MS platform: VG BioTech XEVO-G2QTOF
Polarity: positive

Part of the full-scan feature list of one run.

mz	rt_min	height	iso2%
147.931	8.06	2.1e2	-
130.045	8.06	1.5e2	-
512.192	8.06	1.3e2	-
251.139	8.07	1.6e2	-
213.181	8.08	1.5e2	-
130.050	8.08	1.5e2	-
297.242	8.08	1.3e2	-
184.083	8.08	2.5e2	-
158.118	8.08	1.2e2	-
91.503	8.08	1.7e2	-
176.089	8.08	1.2e2	-
149.928	8.09	1.7e2	-
131.531	8.09	1.3e2	-
140.994	8.09	1.3e2	-
171.148	8.09	1.3e2	-
355.106	8.10	1.8e2	-
102.033	8.10	1.4e2	-
148.060	8.10	1.2e2	-
281.248	8.11	4.4e2	-
491.235	8.11	2.1e2	-
199.169	8.11	1.2e2	-
431.223	8.11	5.3e2	-
129.127	8.11	2.8e2	-
111.519	8.11	2.0e2	-
141.982	8.11	1.8e2	-
156.989	8.11	1.8e2	-
139.988	8.12	3.2e2	-
279.231	8.12	2.3e2	-
547.206	8.12	2.3e2	-
491.250	8.12	2.2e2	-
295.227	8.12	1.7e2	-
113.100	8.12	1.2e2	-
648.220	8.12	1.5e2	-
297.239	8.13	1.4e2	-
113.018	8.13	1.7e2	-
195.990	8.13	1.5e2	-
188.957	8.14	1.6e2	-
223.990	8.14	1.9e2	-
165.984	8.14	1.2e2	-
163.038	8.15	4.5e2	-
143.039	8.15	1.4e2	-
163.035	8.15	3.1e2	-
130.008	8.15	2.2e2	-
387.195	8.15	2.3e2	-
110.021	8.16	1.9e2	-
130.051	8.16	1.8e2	-
355.096	8.17	1.6e2	-
148.060	8.17	1.3e2	-
139.986	8.17	3.6e2	-
185.150	8.17	1.8e2	-
142.124	8.17	2.6e2	-
295.222	8.17	1.5e2	-
449.104	8.18	3.5e2	-
295.233	8.18	1.2e2	-
171.137	8.19	1.3e2	-
142.122	8.20	1.8e2	-
149.929	8.20	1.6e2	-
147.931	8.20	1.9e2	-
113.016	8.20	1.8e2	-
297.238	8.21	1.5e2	-
91.502	8.21	2.1e2	-
158.002	8.21	4.8e2	-
304.300	8.21	3.3e2	-
109.522	8.24	1.5e2	-
140.995	8.24	1.4e2	-
190.958	8.24	1.4e2	-
101.071	8.24	1.3e2	-
171.148	8.25	2.2e2	-
112.518	8.25	1.8e2	-
415.208	8.26	2.4e2	-
91.505	8.26	2.5e2	-
297.243	8.26	1.5e2	-
225.167	8.26	1.9e2	-
282.254	8.26	1.4e2	-
602.282	8.26	1.3e2	-
449.111	8.27	2.8e2	-
156.991	8.27	1.6e2	-
279.225	8.27	1.7e2	-
449.124	8.27	1.2e2	-
281.254	8.28	2.1e2	-
113.016	8.28	2.0e2	-
511.198	8.28	1.4e2	-
297.238	8.28	1.3e2	-
142.118	8.28	1.3e2	-
110.020	8.28	3.0e2	-
130.048	8.28	1.6e2	-
609.162	8.29	1.2e2	-
269.213	8.29	1.2e2	-
355.105	8.29	1.7e2	-
195.990	8.29	1.4e2	-
139.988	8.29	3.8e2	-
281.243	8.29	2.3e2	-
139.986	8.30	3.2e2	-
297.243	8.30	1.3e2	-
111.116	8.31	3.4e2	-
223.986	8.31	2.2e2	-
90.504	8.31	2.6e2	-
112.515	8.31	1.4e2	-
184.987	8.31	3.4e2	-
147.931	8.31	1.7e2	-
199.167	8.32	3.0e2	-
295.221	8.32	1.7e2	-
190.958	8.32	1.7e2	-
130.965	8.32	1.2e2	-
188.957	8.33	1.3e2	-
240.158	8.33	1.2e2	-
111.518	8.34	1.9e2	-
163.039	8.35	4.5e2	-
186.981	8.35	2.8e2	-
199.170	8.35	2.6e2	-
147.928	8.35	1.7e2	-
224.165	8.35	4.2e2	-
227.201	8.35	1.2e2	-
186.958	8.35	1.2e2	-
139.986	8.36	2.8e2	-
213.180	8.36	1.5e2	-
163.036	8.36	3.1e2	-
279.223	8.36	1.2e2	-
91.501	8.37	2.0e2	-
297.244	8.37	2.1e2	-
648.201	8.37	1.7e2	-
223.986	8.37	1.4e2	-
251.199	8.37	1.3e2	-
143.958	8.37	1.3e2	-
295.226	8.37	1.6e2	-
139.991	8.38	3.0e2	-
195.996	8.38	1.4e2	-
199.166	8.38	1.2e2	-
153.131	8.38	1.5e2	-
128.107	8.38	1.2e2	-
102.032	8.39	1.5e2	-
130.008	8.41	3.0e2	-
449.108	8.41	3.0e2	-
130.049	8.41	2.6e2	-
368.154	8.41	1.4e2	-
128.107	8.41	1.2e2	-
353.269	8.42	3.3e2	-
281.239	8.42	1.9e2	-
297.239	8.42	1.9e2	-
648.216	8.42	1.6e2	-
176.090	8.42	1.2e2	-
139.987	8.43	4.2e2	-
153.128	8.44	1.6e2	-
158.961	8.44	3.1e2	-
110.020	8.44	2.4e2	-
295.226	8.44	1.8e2	-
188.955	8.44	1.7e2	-
355.106	8.44	1.5e2	-
223.990	8.44	1.4e2	-
163.036	8.44	5.3e2	-
130.005	8.44	1.8e2	-
147.927	8.44	1.2e2	-
108.022	8.44	1.2e2	-
195.991	8.45	1.9e2	-
240.158	8.45	1.5e2	-
156.990	8.45	1.8e2	-
111.520	8.46	2.9e2	-
188.958	8.46	2.4e2	-
91.500	8.46	1.4e2	-
224.166	8.46	4.5e2	-
227.200	8.46	1.4e2	-
648.216	8.46	1.2e2	-
139.988	8.47	3.9e2	-
297.242	8.47	2.4e2	-
112.520	8.47	1.5e2	-
279.230	8.47	2.9e2	-
213.184	8.47	1.6e2	-
90.511	8.47	1.2e2	-
85.077	8.47	1.2e2	-
158.001	8.48	4.2e2	-
186.953	8.48	1.2e2	-
113.017	8.48	3.3e2	-
297.235	8.48	1.6e2	-
140.994	8.48	1.6e2	-
111.521	8.49	3.4e2	-
186.982	8.49	2.1e2	-
153.126	8.49	1.2e2	-
142.122	8.50	2.6e2	-
158.006	8.50	1.7e2	-
381.078	8.51	1.5e2	-
110.019	8.51	2.1e2	-
186.985	8.51	2.0e2	-
148.060	8.52	1.9e2	-
130.049	8.52	1.5e2	-
91.503	8.52	2.3e2	-
130.007	8.52	1.9e2	-
213.150	8.53	1.9e2	-
141.981	8.53	1.7e2	-
188.957	8.53	2.1e2	-
213.180	8.53	1.4e2	-
181.121	8.53	1.3e2	-
149.929	8.53	1.7e2	-
295.228	8.53	1.5e2	-
223.983	8.53	1.4e2	-
518.324	8.54	1.5e2	-
251.201	8.54	1.3e2	-
279.231	8.55	4.2e2	-
114.014	8.55	1.2e2	-
113.016	8.55	3.0e2	-
112.519	8.55	2.2e2	-
